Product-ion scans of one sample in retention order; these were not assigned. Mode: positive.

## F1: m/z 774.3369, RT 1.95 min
"MZ","Abundance (%)"
"217.1068","100"
"199.0963","26"
"181.0858","14"
"303.0493","13"
"304.0525","10"
"466.1082","5"
"379.1603","4"
"396.1855","4"

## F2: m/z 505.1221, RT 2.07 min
"MZ","Abundance (%)"
"459.1165","100"
"279.0555","64"
"339.0750","53"
"399.0944","34"
"297.0648","31"
"219.0175","22"
"417.1078","20"
"158.9964","18"
"441.1052","14"
"334.7346","12"
"309.0645","10"
"177.0075","10"
"287.0438","9"
"381.0822","8"
"237.0456","8"
"311.0811","7"
"251.0589","7"
"237.0257","7"
"334.7703","6"
"323.0411","6"
"82.9320","5"
"477.1274","5"

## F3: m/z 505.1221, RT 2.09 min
"MZ","Abundance (%)"
"459.1161","100"
"279.0558","66"
"339.0752","54"
"297.0645","34"
"399.0954","31"
"219.0175","24"
"417.1081","20"
"158.9961","12"
"334.7288","12"
"177.0064","12"
"441.1078","11"
"287.0424","10"
"95.0499","9"
"311.0796","9"
"357.0849","9"
"334.6912","9"
"381.0878","7"
"423.0796","7"
"334.7635","7"
"431.1096","6"
"332.0940","6"
"248.9417","6"

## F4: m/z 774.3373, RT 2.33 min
"MZ","Abundance (%)"
"217.1068","100"
"199.0960","26"
"181.0855","12"
"379.1585","5"

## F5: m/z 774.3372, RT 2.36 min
"MZ","Abundance (%)"
"217.1066","100"
"199.0960","31"
"181.0856","10"
"396.1844","6"
"747.8208","5"
"379.1559","5"

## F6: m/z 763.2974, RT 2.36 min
"MZ","Abundance (%)"
"401.1411","100"
"385.1459","85"
"334.7264","13"
"746.4337","11"
"334.6904","10"
"82.9381","7"
"503.4360","6"
"109.0519","6"
"84.9556","5"

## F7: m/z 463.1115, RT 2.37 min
"MZ","Abundance (%)"
"417.1060","100"
"435.1160","55"
"381.0854","38"
"463.1099","17"
"351.0737","15"
"219.0177","15"
"255.0532","14"
"297.0651","14"
"295.0490","13"
"237.0274","13"
"399.0950","12"
"369.0853","11"
"313.0587","11"
"205.0474","10"
"273.0628","10"
"275.0428","8"
"279.0549","8"
"267.0543","7"
"315.0741","7"
"201.0079","5"
"112.0442","5"

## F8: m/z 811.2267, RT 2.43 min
"MZ","Abundance (%)"
"313.0362","100"
"433.0781","56"
"95.0495","31"
"373.0565","16"
"379.0454","15"
"283.0254","14"
"414.0601","13"
"234.9899","12"
"334.7155","10"
"334.7483","7"
"415.0672","6"
"181.0862","6"
"233.9832","6"
"312.0282","6"
"369.3148","6"
"774.5668","6"
"397.0557","5"
"729.9715","5"
"518.7573","5"
"644.2908","5"
"443.0952","5"
"301.0346","5"

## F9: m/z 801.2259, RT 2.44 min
"MZ","Abundance (%)"
"405.0653","100"
"423.0764","93"
"95.0495","82"
"303.0340","58"
"321.0440","45"
"375.0551","45"
"363.0552","37"
"387.0534","35"
"357.0446","26"
"279.0346","19"
"266.9976","15"
"345.0435","14"
"333.0447","14"
"261.0237","13"
"285.0074","13"
"441.0849","8"
"381.0672","8"
"224.9869","8"
"697.1044","7"
"401.2197","7"
"145.0643","7"
"197.7683","6"

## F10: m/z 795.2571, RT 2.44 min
"MZ","Abundance (%)"
"417.1060","100"
"297.0642","82"
"435.1186","24"
"237.0425","19"
"357.0857","17"
"315.0742","15"
"267.0539","9"
"255.0535","9"
"334.7354","7"
"746.3547","6"
"285.0629","5"
"334.7697","5"
"670.4734","4"
"249.0434","4"

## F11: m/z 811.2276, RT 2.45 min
"MZ","Abundance (%)"
"313.0357","100"
"433.0771","60"
"95.0496","26"
"283.0259","14"
"373.0573","12"
"379.0462","11"
"233.9811","9"
"181.0853","8"
"385.0565","7"
"163.0745","7"
"234.9890","6"
"325.0354","6"
"397.0561","6"
"415.0622","5"
"414.0592","5"
"432.0719","5"
"403.0680","5"
"253.0160","5"
"275.9926","5"
"343.0476","4"
"674.0729","4"

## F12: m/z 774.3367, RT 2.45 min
"MZ","Abundance (%)"
"217.1068","100"
"199.0961","50"
"181.0859","41"
"163.0752","22"
"135.0805","4"
"620.0813","4"

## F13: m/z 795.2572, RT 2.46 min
"MZ","Abundance (%)"
"417.1064","100"
"297.0643","59"
"435.1164","15"
"237.0429","14"
"315.0734","10"
"267.0536","9"
"357.0849","7"
"795.2574","4"

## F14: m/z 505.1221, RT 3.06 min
"MZ","Abundance (%)"
"459.1166","100"
"279.0559","61"
"339.0753","51"
"297.0641","37"
"399.0945","35"
"219.0173","24"
"417.1054","19"
"158.9963","16"
"441.1065","13"
"381.0859","12"
"309.0651","11"
"334.7456","10"
"267.0548","9"
"334.7097","7"
"459.1796","6"
"177.0062","6"
"311.0801","6"
"334.8030","6"
"440.2663","6"
"476.7530","5"
"330.8458","5"
"213.1832","4"

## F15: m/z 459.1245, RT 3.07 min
"MZ","Abundance (%)"
"459.1257","100"
"261.0392","21"
"334.7598","20"
"334.7220","13"
"279.0833","13"
"303.0506","11"
"293.0341","11"
"339.0773","11"
"327.0868","7"
"313.7235","7"
"131.1024","7"
"228.9048","6"
"333.8637","6"

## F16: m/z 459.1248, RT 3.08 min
"MZ","Abundance (%)"
"459.1247","100"
"261.0388","23"
"279.0529","21"
"293.0326","18"
"279.0824","14"
"339.0767","13"
"297.0646","8"
"311.0472","8"
"164.1840","8"
"267.0522","8"
"222.9424","7"
"225.0349","6"
"94.1245","6"
"66.9535","6"
"62.0403","5"
"55.9857","5"

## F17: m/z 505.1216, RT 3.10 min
"MZ","Abundance (%)"
"459.1168","100"
"279.0561","65"
"339.0744","51"
"399.0953","35"
"297.0647","35"
"219.0170","26"
"417.1066","21"
"158.9960","15"
"441.1056","15"
"177.0067","12"
"237.0235","9"
"287.0440","8"
"381.0862","7"
"309.0644","7"
"311.0795","7"
"251.0585","5"
"267.0537","5"
"237.0446","5"
"323.0434","5"
"249.0430","4"
"255.0525","4"

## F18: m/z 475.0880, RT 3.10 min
"MZ","Abundance (%)"
"95.0495","100"
"355.0465","74"
"301.0360","56"
"234.9884","54"
"295.0280","52"
"174.9686","30"
"415.0668","28"
"223.0964","26"
"163.0747","24"
"303.0157","20"
"253.0146","20"
"397.0563","20"
"283.0265","16"
"475.0901","15"
"277.0005","15"
"367.0467","14"
"265.0147","14"
"96.0529","12"
"361.0367","12"
"337.0357","11"
"181.0859","11"
"379.0458","10"

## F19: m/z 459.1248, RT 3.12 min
"MZ","Abundance (%)"
"459.1254","100"
"293.0332","15"
"261.0389","13"
"311.0437","11"
"158.9960","9"
"297.0641","9"
"279.0522","9"
"399.0954","8"
"339.0775","8"
"177.0067","6"
"334.7505","5"
"219.0149","5"
"334.7174","4"
"417.1043","3"
"244.8584","3"
"254.9586","3"
"85.0455","2"
"82.9305","2"

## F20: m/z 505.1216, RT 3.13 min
"MZ","Abundance (%)"
"459.1169","100"
"279.0557","65"
"339.0753","47"
"399.0952","34"
"297.0646","31"
"219.0172","26"
"417.1064","25"
"158.9963","14"
"441.1055","13"
"177.0070","11"
"381.0857","10"
"237.0275","9"
"309.0644","9"
"251.0593","8"
"311.0796","7"
"287.0434","7"
"323.0425","6"
"249.0444","5"
"313.0596","4"
"267.0527","4"
"477.1281","4"
"237.0468","4"

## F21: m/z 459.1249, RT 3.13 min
"MZ","Abundance (%)"
"459.1255","100"
"293.0331","86"
"311.0437","53"
"261.0381","26"
"158.9961","23"
"279.0524","15"
"353.0540","14"
"177.0067","13"
"297.0649","11"
"339.0783","9"
"381.0918","7"
"198.0574","6"
"247.1981","6"
"83.9448","6"
"296.7074","6"
"98.9766","5"

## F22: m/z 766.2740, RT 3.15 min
"MZ","Abundance (%)"
"195.0649","100"
"213.0759","18"
"153.0546","14"
"334.7121","6"
"746.4258","6"
"334.7459","5"

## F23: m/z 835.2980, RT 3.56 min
"MZ","Abundance (%)"
"463.1581","100"
"395.1295","22"
"746.5190","11"
"334.7043","8"
"549.6332","7"
"530.3250","6"
"192.1419","6"
"101.9470","5"
"70.9320","4"

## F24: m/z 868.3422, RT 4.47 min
"MZ","Abundance (%)"
"197.0806","100"
"179.0700","16"
"151.0751","10"
"161.0594","10"
"133.0647","9"
"105.0700","5"
"95.0495","5"

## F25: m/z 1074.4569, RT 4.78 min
"MZ","Abundance (%)"
"239.0909","100"
"179.0700","49"
"161.0594","42"
"95.0494","11"
"133.0647","9"
"215.0910","8"
"257.1015","8"
"401.1434","6"
"417.1383","6"
"151.0751","6"
"105.0700","5"
"256.1175","4"

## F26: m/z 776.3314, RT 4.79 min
"MZ","Abundance (%)"
"179.0700","100"
"239.0910","25"
"161.0594","22"
"151.0752","14"
"133.0647","8"
"105.0701","5"
"95.0495","4"

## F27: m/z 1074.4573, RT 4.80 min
"MZ","Abundance (%)"
"179.0699","100"
"239.0908","96"
"161.0594","29"
"95.0494","26"
"151.0751","10"
"221.0804","6"
"256.1175","6"
"133.0646","5"

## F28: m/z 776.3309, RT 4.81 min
"MZ","Abundance (%)"
"179.0699","100"
"151.0751","14"
"161.0594","13"
"239.0909","13"
"133.0647","4"

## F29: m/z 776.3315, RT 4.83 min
"MZ","Abundance (%)"
"179.0700","100"
"161.0595","13"
"239.0909","13"
"151.0752","13"

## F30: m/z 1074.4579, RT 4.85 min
"MZ","Abundance (%)"
"179.0700","100"
"239.0909","85"
"95.0495","26"
"161.0594","25"
"151.0752","9"
"221.0804","6"
"133.0648","5"
"256.1174","4"

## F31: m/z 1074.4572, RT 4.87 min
"MZ","Abundance (%)"
"179.0699","100"
"239.0908","92"
"161.0594","27"
"95.0494","26"
"151.0751","11"
"133.0647","6"
"256.1178","6"
"180.0734","5"
"221.0801","5"
"240.0940","5"

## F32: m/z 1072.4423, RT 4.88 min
"MZ","Abundance (%)"
"179.0699","100"
"239.0908","96"
"161.0594","30"
"95.0494","29"
"151.0751","12"
"221.0805","6"
"133.0647","6"
"256.1175","5"

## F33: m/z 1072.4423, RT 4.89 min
"MZ","Abundance (%)"
"179.0700","100"
"239.0909","97"
"161.0594","31"
"95.0495","28"
"151.0751","10"
"221.0804","7"
"256.1176","6"
"133.0648","5"

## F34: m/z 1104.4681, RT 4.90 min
"MZ","Abundance (%)"
"179.0699","100"
"239.0908","84"
"161.0594","24"
"95.0494","20"
"151.0752","10"
"133.0647","5"
"256.1174","4"

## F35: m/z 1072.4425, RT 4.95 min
"MZ","Abundance (%)"
"179.0699","100"
"239.0909","95"
"161.0594","28"
"95.0494","26"
"151.0751","10"
"221.0804","6"
"133.0647","6"
"256.1173","5"

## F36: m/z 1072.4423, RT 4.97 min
"MZ","Abundance (%)"
"179.0700","100"
"239.0909","94"
"161.0594","27"
"95.0495","26"
"151.0752","10"
"221.0803","6"
"133.0648","5"
"256.1179","4"

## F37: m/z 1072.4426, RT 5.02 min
"MZ","Abundance (%)"
"179.0700","100"
"239.0910","92"
"161.0595","29"
"95.0495","27"
"151.0752","11"
"221.0806","6"
"133.0647","6"
"256.1175","5"

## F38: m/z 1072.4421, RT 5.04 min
"MZ","Abundance (%)"
"179.0700","100"
"239.0909","98"
"161.0594","32"
"95.0495","28"
"151.0752","10"
"221.0805","7"
"133.0647","6"
"256.1176","4"

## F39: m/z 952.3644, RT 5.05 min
"MZ","Abundance (%)"
"179.0700","100"
"239.0910","24"
"161.0595","20"
"151.0752","15"
"95.0495","9"
"133.0648","6"

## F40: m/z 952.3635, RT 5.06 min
"MZ","Abundance (%)"
"179.0700","100"
"239.0909","25"
"161.0594","18"
"151.0751","13"
"95.0494","9"
"133.0647","6"

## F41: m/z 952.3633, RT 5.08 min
"MZ","Abundance (%)"
"179.0700","100"
"239.0909","25"
"161.0595","20"
"151.0752","14"
"95.0495","10"
"133.0647","6"
"105.0701","4"

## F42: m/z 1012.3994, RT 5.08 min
"MZ","Abundance (%)"
"179.0700","100"
"161.0595","21"
"151.0752","16"
"239.0909","10"
"133.0647","7"
"105.0700","5"

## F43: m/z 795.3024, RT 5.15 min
"MZ","Abundance (%)"
"397.1099","100"
"319.1147","71"
"499.1779","45"
"203.0523","32"
"235.0572","23"
"591.1677","11"
"217.0468","8"
"693.2347","8"

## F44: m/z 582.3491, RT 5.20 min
"MZ","Abundance (%)"
"179.0699","100"
"239.0909","39"
"95.0494","17"
"161.0594","15"
"151.0752","11"

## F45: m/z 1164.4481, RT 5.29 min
"MZ","Abundance (%)"
"343.1170","100"
"147.0438","66"
"179.0700","26"
"161.0595","14"
"163.0752","7"
"687.2418","7"
"133.0647","6"
"327.1221","4"

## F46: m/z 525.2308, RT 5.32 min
"MZ","Abundance (%)"
"289.0524","100"
"423.1252","35"
"481.2403","11"
"287.0368","8"
"259.1662","7"
"245.0625","6"
"261.0728","5"
"363.1413","4"

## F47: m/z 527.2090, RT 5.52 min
"MZ","Abundance (%)"
"527.2146","100"
"509.2352","31"
"483.2557","29"
"465.2452","10"
"347.1457","6"
"441.2450","5"
"279.1927","4"
"425.1414","2"

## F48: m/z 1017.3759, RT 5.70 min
"MZ","Abundance (%)"
"813.2410","100"
"915.3095","33"
"1017.3750","21"
"575.1559","7"
"617.1687","5"
"439.1209","5"

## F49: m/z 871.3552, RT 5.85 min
"MZ","Abundance (%)"
"531.2042","100"
"769.2882","65"
"529.1888","33"
"871.3525","27"
"513.1912","13"
"371.1670","9"
"179.0700","7"
"467.1892","6"
"261.0743","4"

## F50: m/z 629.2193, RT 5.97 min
"MZ","Abundance (%)"
"527.1497","100"
"629.2170","78"
"349.0890","60"
"331.0768","10"
"303.1183","5"
"453.1350","5"
"147.0431","5"

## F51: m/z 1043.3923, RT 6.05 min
"MZ","Abundance (%)"
"839.2562","100"
"941.3228","56"
"1043.3918","42"
"601.1738","42"
"583.1628","36"
"821.2443","14"
"599.1566","10"
"703.2421","9"
"179.0700","7"
"147.0440","6"
"279.0841","6"
"581.1454","5"
"685.2305","5"
"441.1367","4"
"261.0731","4"

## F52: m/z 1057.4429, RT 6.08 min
"MZ","Abundance (%)"
"179.0700","100"
"180.0734","44"
"239.0908","39"
"161.0594","25"
"240.0941","24"
"151.0752","14"
"181.0754","14"
"162.0628","10"
"241.0962","10"
"853.2332","7"
"152.0785","5"
"955.3008","4"

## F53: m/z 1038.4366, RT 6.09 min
"MZ","Abundance (%)"
"179.0700","100"
"239.0909","30"
"161.0594","21"
"151.0752","14"
"95.0494","11"
"133.0648","8"
"105.0701","4"

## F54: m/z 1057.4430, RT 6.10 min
"MZ","Abundance (%)"
"179.0700","100"
"180.0733","49"
"239.0909","34"
"161.0594","22"
"240.0943","21"
"151.0752","14"
"181.0754","14"
"241.0964","10"
"162.0628","9"
"152.0786","6"

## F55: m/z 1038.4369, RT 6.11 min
"MZ","Abundance (%)"
"179.0700","100"
"239.0910","34"
"161.0595","23"
"151.0752","15"
"95.0495","11"
"133.0646","8"
"105.0700","5"

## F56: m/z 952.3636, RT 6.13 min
"MZ","Abundance (%)"
"179.0699","100"
"239.0907","22"
"161.0594","20"
"151.0751","14"
"133.0647","6"
"94.0655","6"
"105.0700","4"
"95.0493","4"

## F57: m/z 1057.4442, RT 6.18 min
"MZ","Abundance (%)"
"179.0700","100"
"180.0734","44"
"239.0909","36"
"161.0595","19"
"240.0942","18"
"181.0753","13"
"151.0753","13"
"241.0965","9"
"162.0629","8"
"853.2378","7"
"152.0786","5"

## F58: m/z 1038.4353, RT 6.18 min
"MZ","Abundance (%)"
"179.0700","100"
"239.0909","26"
"161.0595","21"
"151.0751","15"
"95.0494","10"
"133.0646","7"
"105.0701","5"
"180.0733","4"

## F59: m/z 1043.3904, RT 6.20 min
"MZ","Abundance (%)"
"839.2562","100"
"583.1627","58"
"941.3264","44"
"1043.3846","40"
"601.1731","23"
"599.1554","7"
"179.0695","7"
"703.2418","6"
"345.0784","5"
"279.0827","5"
"147.0442","5"
"685.2274","5"

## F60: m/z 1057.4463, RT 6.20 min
"MZ","Abundance (%)"
"179.0700","100"
"180.0733","46"
"239.0910","29"
"240.0940","20"
"161.0593","20"
"853.2325","16"
"181.0753","14"
"151.0751","13"
"955.2961","12"
"241.0961","10"
"162.0629","8"

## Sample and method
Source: Viburnum dentatum
Mass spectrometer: Orbitrap Fusion
Study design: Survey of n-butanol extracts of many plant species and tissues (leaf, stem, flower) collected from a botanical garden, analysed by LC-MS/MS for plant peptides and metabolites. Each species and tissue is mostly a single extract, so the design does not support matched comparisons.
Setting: botanical garden, adult live plants
Material: leaf
Data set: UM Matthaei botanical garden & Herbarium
